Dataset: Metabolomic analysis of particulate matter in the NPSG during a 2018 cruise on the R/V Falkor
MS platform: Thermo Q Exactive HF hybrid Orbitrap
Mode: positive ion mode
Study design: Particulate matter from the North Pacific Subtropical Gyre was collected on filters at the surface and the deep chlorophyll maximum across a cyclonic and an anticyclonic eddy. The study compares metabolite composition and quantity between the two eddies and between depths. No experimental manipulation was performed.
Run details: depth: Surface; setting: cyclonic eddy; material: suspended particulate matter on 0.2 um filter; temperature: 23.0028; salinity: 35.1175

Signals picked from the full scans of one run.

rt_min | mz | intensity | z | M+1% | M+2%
6.42 | 125.071 | 2.3e5 | - | - | -
6.42 | 75.056 | 1.9e5 | - | - | -
6.42 | 89.072 | 1.5e5 | - | - | -
6.42 | 145.986 | 1.3e5 | - | - | -
6.42 | 113.071 | 9.9e4 | - | - | -
6.42 | 188.038 | 9.4e4 | - | - | -
6.42 | 281.175 | 5.6e4 | - | - | -
6.42 | 161.133 | 5.5e4 | - | - | -
6.42 | 70.066 | 5.4e4 | - | - | -
6.43 | 181.122 | 3.0e5 | - | - | -
6.43 | 193.122 | 2.5e5 | - | - | -
6.43 | 171.065 | 1.8e5 | - | - | -
6.43 | 201.112 | 1.8e5 | - | - | -
6.43 | 229.107 | 9.5e4 | - | - | -
6.43 | 113.096 | 8.0e4 | - | - | -
6.43 | 184.097 | 6.4e4 | - | - | -
6.43 | 212.136 | 6.3e4 | - | - | -
6.43 | 182.067 | 6.2e4 | - | - | -
6.43 | 84.045 | 5.6e4 | - | - | -
6.43 | 152.082 | 5.6e4 | - | - | -
6.43 | 299.185 | 5.5e4 | - | - | -
6.43 | 222.149 | 5.5e4 | - | - | -
6.43 | 266.075 | 5.0e4 | - | - | -
6.45 | 112.051 | 3.1e5 | - | - | -
6.45 | 110.060 | 1.5e5 | - | - | -
6.45 | 244.093 | 1.1e5 | - | - | -
6.45 | 176.111 | 6.4e4 | - | - | -
6.45 | 88.040 | 6.0e4 | - | - | -
6.45 | 149.060 | 5.0e4 | - | - | -
6.46 | 123.117 | 2.5e5 | - | - | -
6.46 | 350.181 | 1.0e5 | - | - | -
6.46 | 153.102 | 5.5e4 | - | - | -
6.46 | 274.129 | 4.5e4 | - | - | -
6.48 | 93.070 | 2.0e5 | - | - | -
6.48 | 96.089 | 6.5e4 | - | - | -
6.48 | 318.228 | 5.5e4 | - | - | -
6.49 | 127.050 | 6.9e4 | - | - | -
6.49 | 295.190 | 6.8e4 | - | - | -
6.51 | 228.123 | 1.3e5 | - | - | -
6.51 | 354.212 | 5.0e4 | - | - | -
